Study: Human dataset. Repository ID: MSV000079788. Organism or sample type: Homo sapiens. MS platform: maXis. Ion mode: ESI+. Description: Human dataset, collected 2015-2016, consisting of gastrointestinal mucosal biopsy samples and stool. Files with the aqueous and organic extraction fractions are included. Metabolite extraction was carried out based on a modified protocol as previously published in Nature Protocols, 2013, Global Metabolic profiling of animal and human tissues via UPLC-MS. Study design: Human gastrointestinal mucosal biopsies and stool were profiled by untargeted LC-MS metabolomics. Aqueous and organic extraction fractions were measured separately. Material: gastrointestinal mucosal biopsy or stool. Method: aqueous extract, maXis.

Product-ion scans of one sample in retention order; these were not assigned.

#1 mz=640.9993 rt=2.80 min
m/z 161.953   14; 175.043   14; 226.037   15; 274.924   16; 336.165   17; 361.137   17; 361.194   14; 362.913   16; 383.017   13; 384.838   14; 399.332   16; 411.829   18; 412.003   19; 415.833   14; 440.294   16; 448.812   14; 452.369   16; 456.000   14; 469.287   18; 470.805   14; 478.363   17; 480.002   14; 521.004   15; 544.690   16; 562.087   16; 566.977   15; 569.695   15; 575.667   16; 582.023   38; 582.112   14; 601.922   18; 602.020   100; 603.008   20; 617.965   15; 637.991   23; 641.003   15

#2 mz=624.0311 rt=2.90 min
m/z 477.989   5; 540.005   12; 558.015   4; 622.028   100

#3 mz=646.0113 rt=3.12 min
m/z 183.002   8; 219.953   7; 268.928   7; 313.865   8; 339.219   6; 343.185   6; 350.882   6; 387.325   6; 389.050   7; 401.921   8; 403.203   7; 418.980   8; 426.283   7; 445.823   7; 450.872   7; 452.225   7; 476.988   7; 477.878   9; 479.970   6; 481.803   9; 493.750   6; 501.118   6; 502.179   6; 502.812   7; 503.661   7; 527.419   6; 538.003   7; 539.518   6; 553.073   6; 560.639   7; 567.758   6; 591.382   9; 622.012   6; 643.944   7; 644.009   100; 646.010   11

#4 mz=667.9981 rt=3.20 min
m/z 136.065   4; 249.931   4; 290.004   10; 291.939   4; 295.217   4; 326.823   5; 331.975   4; 387.803   5; 400.836   6; 410.767   4; 415.992   7; 426.780   6; 446.739   7; 457.003   4; 466.854   5; 468.933   5; 474.782   6; 477.971   5; 490.011   6; 492.866   6; 493.993   5; 503.402   7; 516.516   5; 522.945   5; 536.651   5; 540.000   7; 540.984   4; 557.987   4; 564.902   5; 602.051   7; 602.151   6; 622.026   100; 623.033   20; 624.338   4; 626.259   4; 628.488   6

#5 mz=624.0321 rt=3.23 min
m/z 477.988   5; 540.005   12; 622.029   100

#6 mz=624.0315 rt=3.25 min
m/z 477.988   5; 540.006   12; 558.016   5; 622.029   100

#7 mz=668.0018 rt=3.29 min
m/z 130.066   5; 193.000   6; 213.008   5; 249.935   5; 289.950   6; 302.933   6; 314.906   5; 329.947   5; 373.976   6; 376.845   5; 377.371   5; 380.956   5; 393.981   6; 395.951   5; 404.707   5; 409.031   6; 415.387   5; 430.439   5; 464.874   5; 466.974   6; 482.026   6; 507.124   5; 519.293   6; 537.763   5; 539.467   5; 540.017   13; 545.317   6; 548.127   5; 553.237   5; 586.934   5; 603.026   5; 621.230   5; 622.028   100; 623.030   29; 640.998   5; 662.075   5

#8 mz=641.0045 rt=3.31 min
m/z 117.988   14; 184.916   15; 189.031   19; 228.067   13; 298.935   18; 299.975   13; 305.965   13; 307.868   15; 308.994   18; 311.972   14; 329.018   14; 338.193   13; 347.338   13; 364.447   13; 407.888   21; 407.953   13; 417.873   14; 441.974   16; 448.327   16; 460.417   14; 492.309   15; 494.781   14; 497.997   20; 519.991   15; 520.050   14; 543.974   15; 583.991   14; 588.482   17; 593.975   15; 602.026   100; 602.112   18; 603.033   17; 623.022   13; 623.330   15; 638.994   14; 641.013   15

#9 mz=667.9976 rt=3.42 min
m/z 117.069   9; 150.063   8; 150.937   7; 194.962   9; 216.950   7; 220.917   7; 256.063   8; 280.039   8; 305.050   9; 340.202   9; 349.966   7; 371.958   8; 376.976   12; 393.986   8; 425.179   7; 425.983   7; 429.833   7; 431.439   7; 452.784   8; 455.979   8; 477.982   10; 486.858   8; 511.854   8; 525.725   7; 534.114   8; 540.010   17; 558.012   9; 561.747   8; 562.922   13; 566.777   8; 578.622   8; 602.035   11; 620.897   9; 622.026   100; 622.242   10; 623.033   31

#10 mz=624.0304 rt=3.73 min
m/z 477.988   5; 540.005   11; 558.014   4; 622.029   100

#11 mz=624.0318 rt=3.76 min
m/z 477.987   4; 540.006   11; 558.016   4; 622.028   100

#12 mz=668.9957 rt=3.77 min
m/z 189.094   8; 295.189   6; 332.323   5; 341.238   5; 343.163   7; 350.957   6; 374.850   5; 375.818   7; 384.830   5; 391.051   7; 396.826   6; 413.976   5; 416.718   5; 434.533   6; 472.868   6; 473.712   6; 478.011   6; 504.269   5; 510.401   8; 514.018   5; 523.678   5; 535.909   7; 536.356   10; 540.019   12; 562.860   6; 584.289   7; 590.792   5; 599.931   5; 600.848   5; 610.900   6; 621.875   6; 622.027   100; 623.030   24; 624.045   8; 624.637   6; 627.047   5

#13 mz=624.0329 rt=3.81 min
m/z 477.990   7; 540.005   14; 558.016   4; 622.028   100

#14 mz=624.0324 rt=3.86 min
m/z 477.989   4; 540.005   14; 558.014   4; 622.028   100

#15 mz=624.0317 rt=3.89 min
m/z 477.987   4; 540.005   12; 558.015   6; 622.028   100

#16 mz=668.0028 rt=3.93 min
m/z 109.029   10; 246.917   7; 269.944   9; 295.066   10; 332.947   7; 355.899   7; 367.897   7; 369.215   9; 413.041   7; 413.980   7; 437.059   8; 444.018   7; 455.048   7; 455.910   7; 456.000   7; 456.752   6; 457.978   9; 462.859   11; 464.857   6; 465.767   10; 473.703   8; 474.965   6; 478.424   7; 486.291   8; 491.453   8; 539.648   7; 539.999   14; 549.699   6; 558.001   13; 565.120   7; 581.930   7; 622.028   100; 622.341   7; 623.031   16; 624.017   11; 666.080   9

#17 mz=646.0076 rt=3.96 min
m/z 101.947   9; 130.996   10; 222.004   11; 246.282   15; 331.021   10; 349.229   10; 358.118   9; 385.975   11; 399.817   8; 452.796   9; 453.907   9; 459.099   10; 477.162   10; 487.077   11; 491.960   8; 492.477   9; 504.836   8; 515.820   10; 516.218   9; 518.082   12; 519.859   11; 521.094   9; 522.704   11; 538.118   12; 540.073   8; 541.304   10; 543.427   9; 552.993   9; 555.964   8; 572.162   9; 586.230   11; 589.496   11; 602.024   9; 604.229   8; 644.004   100; 644.080   10

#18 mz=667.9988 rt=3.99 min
m/z 125.029   5; 134.927   5; 167.084   5; 245.992   4; 250.936   5; 258.893   5; 285.922   5; 292.937   6; 299.820   5; 348.790   5; 412.063   6; 438.816   6; 441.894   7; 469.951   6; 477.984   5; 478.998   6; 488.827   4; 492.857   6; 493.056   4; 498.840   6; 509.201   5; 512.773   6; 520.005   6; 523.856   4; 529.007   5; 531.404   5; 537.911   5; 552.937   5; 557.918   5; 566.190   5; 602.026   5; 602.088   6; 605.854   5; 622.028   100; 623.022   23; 623.068   13

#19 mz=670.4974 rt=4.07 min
m/z 152.061   12; 225.042   11; 269.999   12; 275.915   12; 284.930   13; 310.893   12; 319.184   13; 325.260   14; 331.213   14; 334.361   14; 349.913   14; 361.928   15; 372.926   13; 380.948   12; 381.892   11; 386.382   12; 395.951   12; 418.076   13; 441.321   15; 442.924   12; 454.009   16; 455.388   13; 455.983   12; 477.983   13; 512.142   13; 527.196   12; 535.904   13; 541.003   15; 558.011   13; 564.221   15; 566.464   17; 582.007   13; 589.385   15; 613.052   12; 622.030   100; 623.037   23

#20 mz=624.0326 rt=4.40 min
m/z 477.987   6; 540.005   15; 558.016   4; 622.028   100

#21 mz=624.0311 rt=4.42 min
m/z 477.987   5; 540.005   14; 558.015   4; 622.028   100

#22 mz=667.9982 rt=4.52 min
m/z 143.007   8; 152.060   8; 240.125   7; 259.030   10; 271.962   8; 292.970   8; 328.989   9; 343.838   8; 350.897   8; 362.799   8; 373.965   9; 377.955   8; 391.819   8; 411.885   8; 412.835   9; 414.276   9; 415.976   10; 416.767   8; 420.248   10; 434.475   8; 452.005   7; 456.059   8; 498.324   8; 502.902   8; 515.228   9; 533.295   9; 540.003   16; 546.809   11; 556.255   14; 558.028   10; 574.731   8; 574.822   10; 586.249   8; 621.140   8; 622.025   100; 623.024   15

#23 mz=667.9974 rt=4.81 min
m/z 235.069   6; 244.126   6; 295.268   7; 308.980   7; 321.010   8; 323.851   7; 348.801   6; 368.990   7; 391.370   8; 393.966   9; 401.048   7; 407.848   7; 415.918   9; 415.971   8; 429.936   7; 445.344   7; 446.900   8; 465.500   7; 477.986   10; 482.957   6; 483.543   7; 493.975   6; 503.875   6; 508.375   6; 515.427   7; 519.978   6; 540.003   12; 544.792   9; 552.474   9; 554.759   7; 555.866   7; 558.011   8; 578.143   7; 622.025   100; 623.020   15; 639.996   10

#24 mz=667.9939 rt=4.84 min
m/z 156.944   7; 173.124   6; 203.908   8; 269.940   8; 286.127   6; 300.862   6; 311.947   6; 337.202   6; 342.791   7; 375.401   6; 382.207   6; 412.192   8; 422.188   6; 438.404   10; 457.139   6; 460.379   8; 473.318   7; 475.568   7; 475.989   6; 478.881   7; 497.392   6; 500.000   13; 514.848   7; 518.816   6; 534.169   6; 540.001   15; 542.253   6; 547.098   6; 548.882   6; 558.023   7; 559.372   9; 573.082   6; 602.026   6; 622.026   100; 623.026   25; 625.030   7

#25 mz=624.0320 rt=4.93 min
m/z 477.989   6; 540.005   14; 558.015   5; 622.028   100

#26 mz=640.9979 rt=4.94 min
m/z 166.002   31; 183.145   26; 216.918   27; 245.000   22; 249.054   23; 290.992   25; 310.893   26; 310.949   23; 342.776   24; 348.021   27; 373.191   24; 391.008   25; 393.981   23; 412.976   24; 433.479   26; 442.032   30; 447.994   28; 467.779   30; 470.767   32; 500.018   33; 504.085   25; 514.388   23; 517.989   45; 524.211   24; 534.601   24; 537.071   29; 541.998   25; 571.834   26; 582.025   32; 602.028   100; 603.020   58; 604.008   23; 622.020   44; 624.756   23; 638.707   29; 640.991   31

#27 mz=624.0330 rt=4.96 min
m/z 477.987   5; 540.005   12; 622.029   100

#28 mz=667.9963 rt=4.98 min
m/z 136.916   8; 184.083   7; 188.924   8; 204.975   7; 213.075   8; 214.920   8; 270.991   7; 289.974   6; 292.137   7; 302.950   7; 326.025   7; 346.893   6; 372.799   6; 385.041   7; 391.913   6; 393.981   8; 401.761   10; 405.716   7; 432.825   6; 455.980   11; 458.280   8; 461.939   6; 488.251   7; 493.786   6; 507.962   7; 530.871   6; 538.984   7; 539.992   14; 541.002   13; 565.370   7; 567.118   7; 602.025   7; 622.028   100; 622.106   13; 623.036   25; 650.008   7

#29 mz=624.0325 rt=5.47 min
m/z 477.988   5; 540.004   13; 622.028   100

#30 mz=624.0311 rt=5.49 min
m/z 477.986   5; 540.005   13; 558.016   6; 622.028   100

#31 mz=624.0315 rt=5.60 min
m/z 477.987   6; 540.006   13; 622.029   100

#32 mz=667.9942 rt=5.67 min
m/z 123.999   6; 173.091   5; 239.955   4; 320.921   5; 373.388   6; 384.889   6; 400.905   4; 411.264   5; 416.056   4; 475.999   7; 524.417   4; 540.007   12; 552.867   5; 569.096   6; 572.953   4; 574.693   4; 583.727   5; 622.029   100; 623.029   16; 624.033   5

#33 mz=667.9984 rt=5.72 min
m/z 110.095   7; 120.077   7; 132.985   7; 183.113   8; 185.122   7; 195.096   7; 202.133   7; 204.059   6; 211.110   6; 219.980   6; 226.097   7; 389.428   8; 409.075   8; 415.979   6; 451.036   8; 474.739   8; 476.011   8; 477.987   17; 481.008   6; 481.947   7; 486.392   8; 495.777   6; 518.277   8; 541.994   6; 551.034   7; 558.003   11; 558.934   6; 566.246   7; 572.958   6; 581.018   9; 584.886   7; 602.002   8; 606.084   8; 622.025   100; 623.028   26; 623.128   6

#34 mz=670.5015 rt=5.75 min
m/z 84.005   14; 137.079   10; 171.079   11; 175.117   14; 222.167   10; 248.973   11; 256.162   10; 307.195   11; 325.005   10; 339.813   11; 354.946   16; 394.961   10; 399.949   14; 429.808   11; 432.775   12; 441.100   11; 442.535   13; 467.921   12; 469.834   10; 486.831   10; 519.492   11; 522.326   13; 530.986   12; 531.302   12; 558.021   11; 582.026   10; 582.948   19; 621.865   10; 622.027   100; 623.029   23; 624.038   17; 625.055   10; 643.040   13; 645.698   10; 647.363   12; 651.811   10

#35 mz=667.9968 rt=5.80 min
m/z 110.099   8; 130.046   8; 136.075   7; 236.925   8; 274.874   8; 285.074   8; 288.928   8; 294.086   7; 316.246   7; 325.401   7; 351.076   8; 351.953   7; 353.968   8; 372.170   7; 393.977   7; 405.897   9; 412.035   8; 434.305   7; 459.163   9; 469.817   9; 477.989   7; 502.858   7; 511.819   9; 525.297   9; 531.051   8; 535.849   7; 539.990   11; 558.006   9; 560.813   7; 574.875   8; 593.936   9; 616.853   7; 622.028   100; 622.117   9; 623.019   19; 624.052   8

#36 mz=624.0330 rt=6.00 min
m/z 477.988   5; 540.005   11; 558.018   5; 622.029   100

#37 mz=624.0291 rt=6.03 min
m/z 477.988   5; 540.006   12; 558.015   5; 622.029   100

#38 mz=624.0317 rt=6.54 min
m/z 477.989   5; 540.005   13; 558.015   4; 622.029   100

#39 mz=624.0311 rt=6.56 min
m/z 477.988   5; 540.007   13; 622.029   100

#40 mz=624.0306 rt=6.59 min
m/z 477.988   5; 540.006   12; 558.015   4; 622.029   100
